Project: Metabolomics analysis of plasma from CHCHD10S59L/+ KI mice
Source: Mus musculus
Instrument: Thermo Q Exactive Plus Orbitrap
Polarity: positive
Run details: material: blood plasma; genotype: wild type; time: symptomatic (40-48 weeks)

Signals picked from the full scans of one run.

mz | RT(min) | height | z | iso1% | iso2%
828.542 | 7.74 | 1.9e6 | 1 | 46 | -
462.334 | 7.74 | 7.8e5 | 1 | 26 | 6
734.499 | 7.75 | 3.3e5 | 1 | 39 | -
746.439 | 7.75 | 2.5e5 | 1 | 53 | -
84.082 | 7.76 | 2.9e5 | - | - | -
704.488 | 7.79 | 1.3e6 | 1 | 43 | -
728.488 | 7.79 | 5.7e5 | 1 | 49 | -
702.473 | 7.79 | 5.0e5 | 1 | 44 | -
730.503 | 7.79 | 3.0e5 | 1 | 47 | -
114.092 | 7.80 | 5.1e5 | - | - | -
718.468 | 7.80 | 1.1e6 | 1 | 40 | -
112.076 | 7.82 | 5.6e5 | 1 | 8 | -
374.209 | 7.82 | 8.4e5 | 1 | 30 | -
678.437 | 7.82 | 5.3e5 | 1 | 40 | -
690.436 | 7.82 | 3.9e5 | 1 | 43 | -
567.239 | 7.82 | 3.8e5 | - | - | -
692.488 | 7.82 | 2.8e5 | - | - | -
172.095 | 7.84 | 4.3e5 | - | - | -
347.232 | 7.84 | 2.9e5 | 1 | 27 | -
686.442 | 7.84 | 1.5e6 | 1 | 42 | -
296.259 | 7.84 | 3.2e5 | 1 | 20 | -
704.452 | 7.85 | 1.1e6 | 1 | 41 | -
744.484 | 7.85 | 5.3e5 | 1 | 47 | -
325.249 | 7.86 | 5.0e5 | - | - | -
59.061 | 7.86 | 2.5e5 | - | - | -
282.120 | 7.86 | 1.7e6 | - | - | -
200.090 | 7.86 | 3.2e5 | - | - | -
240.102 | 7.87 | 3.8e5 | - | - | -
363.205 | 7.87 | 3.1e5 | 1 | 23 | -
806.556 | 7.88 | 9.6e5 | 1 | 48 | 16
688.457 | 7.88 | 1.2e6 | 1 | 40 | -
694.468 | 7.90 | 2.7e5 | - | - | -
112.076 | 7.90 | 5.5e5 | - | - | -
278.187 | 7.90 | 2.8e5 | - | - | -
716.428 | 7.91 | 6.7e5 | 1 | 41 | -
692.451 | 7.91 | 3.9e5 | 1 | 38 | -
123.056 | 7.91 | 2.4e5 | - | - | -
706.468 | 7.92 | 4.2e5 | 1 | 51 | -
702.434 | 7.94 | 4.7e5 | 1 | 41 | -
700.456 | 7.94 | 1.5e6 | 1 | 39 | -
846.553 | 7.94 | 2.9e5 | - | - | -
702.471 | 7.97 | 5.2e5 | 1 | 39 | -
698.440 | 7.97 | 3.3e5 | 1 | 40 | -
677.461 | 7.98 | 1.3e6 | - | - | -
706.504 | 7.98 | 3.1e5 | 1 | 41 | -
788.547 | 8.01 | 3.1e5 | 1 | 47 | -
216.121 | 8.02 | 3.9e5 | - | - | -
744.447 | 8.02 | 3.6e5 | 1 | 42 | -
704.488 | 8.02 | 2.9e5 | 1 | 37 | -
194.139 | 8.02 | 1.1e6 | 1 | 9 | -
786.604 | 8.03 | 4.4e5 | - | - | -
759.576 | 8.03 | 2.9e5 | 1 | 65 | -
86.061 | 8.04 | 9.9e5 | - | - | -
716.452 | 8.04 | 1.4e6 | 1 | 38 | -
734.499 | 8.05 | 6.9e5 | 1 | 46 | -
104.079 | 8.05 | 7.4e5 | - | - | -
203.082 | 8.05 | 5.7e5 | - | - | -
106.087 | 8.06 | 1.9e6 | - | - | -
88.076 | 8.06 | 1.6e6 | - | - | -
114.067 | 8.06 | 4.8e5 | - | - | -
313.213 | 8.06 | 4.0e5 | - | - | -
104.135 | 8.07 | 1.4e6 | - | - | -
61.041 | 8.07 | 5.1e5 | - | - | -
73.029 | 8.07 | 2.5e5 | - | - | -
786.603 | 8.07 | 3.3e5 | 1 | 70 | -
678.436 | 8.08 | 3.4e5 | 1 | 39 | -
122.097 | 8.09 | 1.4e6 | - | - | -
686.441 | 8.10 | 8.2e5 | 1 | 50 | -
665.424 | 8.10 | 2.5e5 | - | - | -
58.066 | 8.10 | 1.5e6 | - | - | -
666.435 | 8.10 | 2.6e5 | - | - | -
72.045 | 8.10 | 2.5e5 | - | - | -
59.074 | 8.11 | 3.5e5 | - | - | -
106.112 | 8.11 | 1.2e6 | - | - | -
664.421 | 8.11 | 5.6e5 | - | - | -
718.467 | 8.12 | 6.5e5 | 1 | 47 | -
674.442 | 8.12 | 1.3e6 | 1 | 41 | -
120.102 | 8.12 | 4.5e5 | - | - | -
702.412 | 8.12 | 2.7e5 | - | - | -
104.078 | 8.13 | 5.2e5 | - | - | -
758.573 | 8.14 | 3.5e5 | - | - | -
684.424 | 8.14 | 3.4e5 | 1 | 39 | -
672.424 | 8.15 | 1.9e6 | 1 | 39 | -
688.397 | 8.15 | 1.3e6 | 1 | 34 | -
143.118 | 8.15 | 3.3e5 | - | - | -
307.202 | 8.15 | 4.8e5 | - | - | -
104.136 | 8.16 | 3.7e5 | - | - | -
126.092 | 8.17 | 3.3e5 | - | - | -
280.140 | 8.17 | 4.2e5 | - | - | -
106.087 | 8.18 | 1.8e6 | - | - | -
692.453 | 8.18 | 7.0e5 | 1 | 35 | -
262.129 | 8.18 | 4.3e5 | - | - | -
86.061 | 8.19 | 7.2e5 | - | - | -
678.473 | 8.20 | 6.0e5 | 1 | 36 | -
112.076 | 8.20 | 6.0e5 | - | - | -
154.098 | 8.20 | 3.1e5 | - | - | -
114.092 | 8.21 | 5.7e5 | - | - | -
287.197 | 8.22 | 3.9e5 | - | - | -
94.066 | 8.22 | 3.6e5 | - | - | -
525.192 | 8.22 | 2.4e5 | 1 | 33 | -
112.896 | 8.23 | 4.0e5 | - | - | -
170.118 | 8.23 | 4.3e5 | 1 | 11 | -
594.415 | 8.23 | 4.1e5 | 1 | 30 | 7
325.250 | 8.23 | 4.1e5 | - | - | -
210.111 | 8.23 | 2.7e5 | - | - | -
746.463 | 8.24 | 6.8e5 | 1 | 49 | -
688.457 | 8.24 | 1.8e6 | 1 | 42 | 9
680.452 | 8.24 | 9.3e5 | 1 | 38 | -
676.457 | 8.24 | 3.9e5 | 1 | 45 | -
702.436 | 8.24 | 2.7e5 | - | - | -
710.440 | 8.24 | 2.5e5 | 1 | 42 | -
470.300 | 8.26 | 5.8e5 | 1 | 31 | -
448.318 | 8.27 | 8.3e5 | 1 | 30 | -
100.076 | 8.27 | 4.8e5 | - | - | -
706.468 | 8.28 | 1.8e6 | 1 | 36 | 9
660.426 | 8.28 | 1.1e6 | 1 | 36 | -
636.389 | 8.28 | 9.0e5 | 1 | 32 | 7
650.405 | 8.28 | 7.4e5 | - | - | -
112.076 | 8.29 | 5.6e5 | - | - | -
651.408 | 8.30 | 2.8e5 | 1 | 35 | -
688.420 | 8.33 | 1.3e6 | 1 | 36 | -
704.392 | 8.33 | 4.3e5 | 1 | 36 | -
835.670 | 8.33 | 2.5e5 | - | - | -
690.437 | 8.34 | 1.4e6 | 1 | 39 | -
648.426 | 8.34 | 6.0e5 | 1 | 35 | -
662.429 | 8.34 | 5.9e5 | 1 | 44 | -
744.448 | 8.34 | 2.7e5 | - | - | -
833.654 | 8.34 | 2.4e5 | 1 | 63 | -
184.074 | 8.34 | 6.4e5 | - | - | -
678.473 | 8.34 | 4.4e5 | - | - | -
760.479 | 8.34 | 3.5e5 | 1 | 41 | -
684.411 | 8.34 | 3.5e5 | 1 | 46 | -
668.393 | 8.34 | 3.0e5 | 1 | 40 | -
678.436 | 8.35 | 4.2e5 | 1 | 40 | -
686.442 | 8.35 | 3.9e5 | 1 | 41 | -
676.421 | 8.35 | 3.5e5 | - | - | -
187.108 | 8.35 | 4.9e5 | 1 | 12 | -
658.408 | 8.37 | 1.2e6 | 1 | 36 | -
674.382 | 8.37 | 6.4e5 | 1 | 34 | 10
704.452 | 8.38 | 1.4e6 | 1 | 44 | -
809.657 | 8.38 | 4.8e5 | 1 | 50 | -
650.441 | 8.39 | 1.2e6 | 1 | 31 | 9
112.076 | 8.39 | 5.7e5 | - | - | -
799.672 | 8.39 | 4.0e5 | 1 | 52 | 18
313.188 | 8.39 | 2.7e5 | - | - | -
674.442 | 8.40 | 1.1e6 | 1 | 34 | -
158.093 | 8.42 | 3.8e5 | - | - | -
674.405 | 8.43 | 8.2e5 | 1 | 34 | -
807.638 | 8.43 | 2.6e5 | 1 | 50 | -
114.092 | 8.44 | 5.4e5 | - | - | -
702.437 | 8.45 | 5.1e5 | - | - | -
692.452 | 8.45 | 4.5e5 | 1 | 37 | -
783.641 | 8.47 | 1.2e6 | 1 | 57 | -
718.432 | 8.47 | 1.0e6 | 1 | 42 | -
566.383 | 8.47 | 7.1e5 | 1 | 30 | -
682.408 | 8.47 | 6.9e5 | - | - | -
703.440 | 8.47 | 2.5e5 | - | - | -
698.381 | 8.48 | 3.5e5 | 1 | 38 | -
662.405 | 8.49 | 1.2e6 | 1 | 35 | -
86.061 | 8.49 | 6.4e5 | - | - | -
162.137 | 8.49 | 3.5e5 | - | - | -
672.426 | 8.49 | 3.5e5 | - | - | -
683.411 | 8.49 | 2.6e5 | - | - | -
61.041 | 8.49 | 4.8e5 | - | - | -
164.030 | 8.50 | 5.2e5 | - | - | -
180.004 | 8.50 | 3.2e5 | - | - | -
102.056 | 8.51 | 2.0e6 | 1 | 5 | -
161.131 | 8.51 | 3.9e5 | - | - | -
654.376 | 8.51 | 3.4e5 | 1 | 41 | -
101.060 | 8.51 | 3.2e5 | - | - | -
670.407 | 8.51 | 3.1e5 | 1 | 35 | -
58.066 | 8.51 | 3.1e5 | - | - | -
670.349 | 8.51 | 2.8e5 | - | - | -
238.111 | 8.52 | 2.8e5 | - | - | -
662.437 | 8.52 | 2.9e5 | 1 | 40 | -
112.076 | 8.53 | 6.0e5 | - | - | -
580.399 | 8.53 | 2.6e5 | 1 | 34 | -
645.401 | 8.53 | 5.0e5 | - | - | -
624.422 | 8.54 | 4.2e5 | - | - | -
757.625 | 8.54 | 4.7e5 | 1 | 54 | -
623.416 | 8.55 | 9.9e5 | - | - | -
704.416 | 8.55 | 1.0e6 | 1 | 35 | -
648.389 | 8.56 | 9.2e5 | 1 | 39 | 20
151.116 | 8.56 | 5.2e5 | 1 | 10 | -
61.041 | 8.56 | 4.7e5 | - | - | -
732.447 | 8.56 | 5.8e5 | 1 | 43 | -
698.403 | 8.56 | 4.2e5 | 1 | 43 | -
705.593 | 8.56 | 2.8e5 | 1 | 47 | -
714.376 | 8.56 | 2.7e5 | - | - | -
114.067 | 8.57 | 4.0e5 | - | - | -
138.069 | 8.57 | 2.9e5 | - | - | -
86.061 | 8.58 | 6.2e5 | - | - | -
144.102 | 8.58 | 4.8e5 | - | - | -
638.405 | 8.59 | 7.9e5 | - | - | -
639.412 | 8.60 | 6.2e5 | - | - | -
808.573 | 8.60 | 3.5e5 | 1 | 49 | 11
325.249 | 8.61 | 2.5e5 | - | - | -
223.989 | 8.62 | 2.7e5 | - | - | -
668.392 | 8.62 | 3.5e5 | 1 | 39 | -
636.424 | 8.64 | 3.9e5 | 1 | 31 | -
660.389 | 8.64 | 3.6e5 | - | - | -
589.434 | 8.65 | 1.4e6 | 1 | 35 | 8
611.416 | 8.65 | 3.1e5 | 1 | 39 | -
61.041 | 8.65 | 5.2e5 | - | - | -
634.410 | 8.66 | 1.7e6 | 1 | 39 | -
690.906 | 8.66 | 5.1e5 | 2 | 87 | -
718.432 | 8.66 | 4.8e5 | 1 | 36 | -
731.608 | 8.66 | 4.1e5 | 1 | 55 | 11
701.897 | 8.67 | 4.0e5 | 2 | 76 | -
729.593 | 8.67 | 6.9e5 | 1 | 51 | -
624.389 | 8.68 | 1.0e6 | 1 | 38 | 9
358.209 | 8.68 | 3.1e5 | 1 | 17 | -
84.082 | 8.68 | 9.7e5 | 1 | 5 | -
114.092 | 8.70 | 5.0e5 | - | - | -
678.433 | 8.71 | 5.1e5 | 1 | 42 | -
664.420 | 8.71 | 3.5e5 | - | - | -
525.191 | 8.71 | 1.2e6 | 1 | 30 | 5
650.441 | 8.72 | 5.7e5 | 1 | 44 | 12
120.102 | 8.72 | 3.8e5 | - | - | -
202.119 | 8.72 | 2.5e5 | - | - | -
173.129 | 8.72 | 3.2e5 | - | - | -
648.425 | 8.73 | 5.0e5 | 1 | 37 | -
285.182 | 8.74 | 3.9e5 | 1 | 19 | -
642.376 | 8.74 | 2.7e5 | 1 | 34 | -
127.051 | 8.75 | 5.5e5 | - | - | -
758.573 | 8.75 | 2.8e5 | 1 | 45 | -
632.394 | 8.76 | 4.9e5 | 1 | 38 | -
278.187 | 8.76 | 2.8e5 | - | - | -
552.367 | 8.76 | 7.9e5 | 1 | 33 | 8
634.373 | 8.76 | 4.0e5 | 1 | 40 | -
524.336 | 8.76 | 2.7e5 | 1 | 29 | -
725.559 | 8.78 | 1.5e6 | 1 | 43 | 10
741.533 | 8.79 | 9.3e5 | 1 | 47 | 14
636.389 | 8.79 | 4.8e5 | - | - | -
98.985 | 8.79 | 3.0e5 | - | - | -
676.361 | 8.79 | 3.8e5 | 1 | 41 | -
184.074 | 8.80 | 1.3e6 | 1 | 5 | -
660.388 | 8.80 | 5.2e5 | 1 | 31 | -
273.182 | 8.80 | 3.5e5 | 1 | 15 | -
125.000 | 8.80 | 3.2e5 | - | - | -
610.374 | 8.81 | 8.5e5 | 1 | 29 | 7
282.280 | 8.82 | 1.3e6 | 1 | 18 | -
296.259 | 8.82 | 7.2e5 | 1 | 21 | -
494.326 | 8.82 | 2.7e5 | 1 | 27 | -
118.062 | 8.83 | 1.4e6 | - | - | -
666.473 | 8.83 | 1.1e6 | 1 | 36 | 10
723.544 | 8.83 | 6.5e5 | 1 | 37 | -
739.518 | 8.83 | 4.4e5 | 1 | 41 | -
280.264 | 8.83 | 3.4e5 | - | - | -
720.447 | 8.83 | 3.1e5 | 1 | 42 | -
215.114 | 8.84 | 1.2e6 | 1 | 10 | -
644.392 | 8.84 | 1.1e6 | 1 | 37 | -
608.394 | 8.84 | 1.1e6 | 1 | 30 | 8
660.366 | 8.84 | 6.9e5 | 1 | 32 | 10
689.562 | 8.85 | 1.5e6 | 1 | 39 | 11
831.590 | 8.85 | 2.8e5 | 1 | 45 | -
636.389 | 8.87 | 1.2e6 | - | - | -
628.361 | 8.87 | 7.7e5 | 1 | 28 | -
644.335 | 8.88 | 3.9e5 | 1 | 34 | -
59.061 | 8.88 | 2.7e5 | - | - | -
709.884 | 8.88 | 2.6e5 | 1 | 30 | -
690.906 | 8.89 | 6.3e5 | 2 | 76 | -
701.897 | 8.89 | 4.9e5 | 2 | 90 | -
637.393 | 8.89 | 4.6e5 | - | - | -
624.389 | 8.89 | 3.7e5 | 1 | 42 | -
650.441 | 8.91 | 4.5e5 | 1 | 32 | -
413.139 | 8.91 | 3.4e5 | 1 | 18 | -
117.068 | 8.92 | 3.6e5 | - | - | -
680.416 | 8.92 | 3.6e5 | 1 | 39 | -
299.172 | 8.92 | 3.0e5 | 1 | 19 | -
160.035 | 8.92 | 2.6e5 | - | - | -
675.546 | 8.92 | 9.6e5 | 1 | 41 | 10
658.410 | 8.92 | 6.2e5 | 1 | 38 | -
638.276 | 8.92 | 3.9e5 | 1 | 29 | -
356.111 | 8.92 | 3.1e5 | - | - | -
664.456 | 8.92 | 2.6e5 | 1 | 35 | -
622.374 | 8.93 | 4.3e5 | 1 | 34 | -
118.075 | 8.93 | 4.0e5 | - | - | -
650.405 | 8.94 | 1.2e6 | 1 | 39 | -
330.203 | 8.94 | 2.9e5 | 1 | 16 | -
666.435 | 8.94 | 2.7e5 | - | - | -
61.041 | 8.94 | 4.9e5 | - | - | -
60.045 | 8.95 | 5.7e5 | - | - | -
475.140 | 8.95 | 4.4e5 | 1 | 22 | -
112.076 | 8.95 | 5.3e5 | - | - | -
116.084 | 8.95 | 4.0e5 | - | - | -
302.208 | 8.96 | 8.1e5 | 1 | 17 | -
524.336 | 8.96 | 4.9e5 | 1 | 22 | -
186.113 | 8.96 | 1.0e6 | 1 | 11 | -
416.112 | 8.96 | 2.4e5 | 1 | 19 | 31
580.435 | 8.97 | 2.5e5 | 1 | 40 | -
60.045 | 8.97 | 8.0e5 | - | - | -
88.040 | 8.98 | 4.6e5 | - | - | -
235.093 | 8.98 | 3.6e5 | - | - | -
131.082 | 8.98 | 2.9e5 | - | - | -
261.145 | 8.99 | 5.9e5 | 1 | 13 | 8
609.402 | 8.99 | 3.8e5 | - | - | -
632.356 | 8.99 | 3.0e5 | 1 | 39 | -
112.076 | 9.00 | 5.7e5 | - | - | -
666.400 | 9.00 | 4.0e5 | 1 | 36 | 11
142.948 | 9.00 | 3.2e5 | - | - | -
692.416 | 9.01 | 8.7e5 | 1 | 44 | -
88.076 | 9.01 | 1.7e6 | - | - | -
130.159 | 9.02 | 2.6e5 | - | - | -
173.093 | 9.02 | 8.0e5 | - | - | -
112.076 | 9.02 | 5.1e5 | - | - | -
339.167 | 9.02 | 2.5e5 | 1 | 23 | -
706.431 | 9.03 | 4.4e5 | - | - | -
803.558 | 9.03 | 9.4e5 | 1 | 47 | 14
155.082 | 9.03 | 3.7e5 | - | - | -
618.379 | 9.03 | 3.5e5 | 1 | 29 | -
497.160 | 9.03 | 2.7e5 | 1 | 21 | -
664.421 | 9.04 | 4.6e5 | 1 | 36 | -
606.415 | 9.04 | 3.3e5 | 1 | 37 | -
648.389 | 9.04 | 3.1e5 | 1 | 37 | -
216.073 | 9.05 | 3.6e5 | - | - | -
61.041 | 9.06 | 4.7e5 | - | - | -
74.061 | 9.07 | 4.6e5 | - | - | -
158.101 | 9.07 | 3.3e5 | - | - | -
616.360 | 9.07 | 3.1e5 | 1 | 29 | -
61.041 | 9.08 | 4.5e5 | - | - | -
112.076 | 9.10 | 5.8e5 | - | - | -
652.457 | 9.10 | 2.6e5 | 1 | 37 | -
142.948 | 9.11 | 2.8e5 | - | - | -
86.061 | 9.11 | 8.4e5 | 1 | 5 | -
622.410 | 9.11 | 6.6e5 | 1 | 31 | 8
331.224 | 9.12 | 2.9e5 | - | - | -
278.187 | 9.12 | 2.4e5 | 1 | 20 | -
608.467 | 9.13 | 1.9e6 | 1 | 35 | 7
575.418 | 9.13 | 1.7e6 | 1 | 39 | 6
622.373 | 9.13 | 1.1e6 | 1 | 33 | -
166.087 | 9.13 | 8.7e5 | 1 | 11 | -
120.102 | 9.14 | 4.4e5 | - | - | -
552.404 | 9.16 | 1.7e6 | 1 | 30 | 6
634.374 | 9.16 | 3.5e5 | 1 | 35 | -
703.541 | 9.17 | 5.4e5 | 1 | 44 | 10
580.399 | 9.17 | 4.8e5 | 1 | 34 | -
636.425 | 9.17 | 3.6e5 | 1 | 33 | -
453.345 | 9.17 | 3.2e5 | - | - | -
660.426 | 9.17 | 2.7e5 | 1 | 36 | 11
112.076 | 9.17 | 5.8e5 | - | - | -
61.041 | 9.17 | 4.7e5 | - | - | -
295.130 | 9.19 | 4.3e5 | - | - | -
511.176 | 9.19 | 5.3e5 | - | - | -
497.160 | 9.19 | 3.6e5 | - | - | -
694.431 | 9.20 | 3.3e5 | - | - | -
290.161 | 9.20 | 3.5e5 | 1 | 14 | -
112.076 | 9.20 | 5.5e5 | - | - | -
680.416 | 9.21 | 3.2e5 | - | - | -
247.141 | 9.21 | 2.8e5 | - | - | -
594.451 | 9.21 | 3.0e5 | 1 | 40 | -
148.133 | 9.22 | 9.1e5 | 1 | 8 | -
606.451 | 9.23 | 1.2e6 | 1 | 36 | 8
61.041 | 9.24 | 4.3e5 | - | - | -
84.082 | 9.24 | 2.4e5 | - | - | -
550.388 | 9.24 | 2.0e6 | 1 | 33 | 6
618.340 | 9.24 | 3.4e5 | 1 | 31 | -
508.377 | 9.25 | 4.4e5 | 1 | 30 | -
580.363 | 9.25 | 2.7e5 | - | - | -
144.102 | 9.26 | 1.0e6 | 1 | 11 | -
538.388 | 9.27 | 1.6e6 | 1 | 29 | -
590.323 | 9.27 | 3.5e5 | 1 | 32 | -
61.041 | 9.27 | 4.9e5 | - | - | -
204.044 | 9.28 | 5.0e5 | 1 | 8 | -
112.076 | 9.29 | 6.1e5 | - | - | -
580.435 | 9.30 | 1.9e6 | 1 | 32 | 6
84.045 | 9.30 | 6.0e5 | 1 | 5 | -
102.056 | 9.30 | 5.2e5 | - | - | -
259.166 | 9.30 | 3.4e5 | 1 | 16 | -
344.230 | 9.30 | 1.2e6 | - | - | -
130.050 | 9.31 | 9.9e5 | - | - | -
748.479 | 9.31 | 2.8e5 | 1 | 41 | -
61.041 | 9.32 | 4.8e5 | - | - | -
345.234 | 9.32 | 2.5e5 | - | - | -
434.303 | 9.32 | 4.7e5 | 1 | 29 | -
70.066 | 9.32 | 4.3e5 | - | - | -
624.425 | 9.32 | 5.4e5 | 1 | 34 | 10
548.373 | 9.33 | 9.3e5 | 1 | 34 | -
566.323 | 9.34 | 7.6e5 | 1 | 31 | -
582.297 | 9.34 | 5.2e5 | 1 | 31 | -
775.526 | 9.34 | 3.0e5 | 1 | 39 | -
536.373 | 9.35 | 2.7e5 | - | - | -
72.082 | 9.35 | 6.0e5 | - | - | -
125.000 | 9.36 | 6.9e5 | - | - | -
602.350 | 9.36 | 3.3e5 | 1 | 38 | -
98.985 | 9.37 | 6.6e5 | - | - | -
61.041 | 9.37 | 4.9e5 | - | - | -
76.040 | 9.37 | 4.9e5 | - | - | -
70.066 | 9.37 | 4.0e5 | - | - | -
506.362 | 9.38 | 5.6e5 | - | - | -
632.394 | 9.38 | 5.1e5 | - | - | -
666.400 | 9.38 | 6.1e5 | - | - | -
578.419 | 9.39 | 1.9e6 | 1 | 34 | 6
566.419 | 9.39 | 3.5e5 | 1 | 29 | -
608.394 | 9.40 | 1.5e6 | 1 | 29 | 5
638.276 | 9.41 | 1.1e6 | - | - | -
618.378 | 9.41 | 7.2e5 | 1 | 35 | 8
152.071 | 9.41 | 2.7e5 | - | - | -
652.384 | 9.41 | 1.1e6 | 1 | 37 | -
667.404 | 9.41 | 2.5e5 | - | - | -
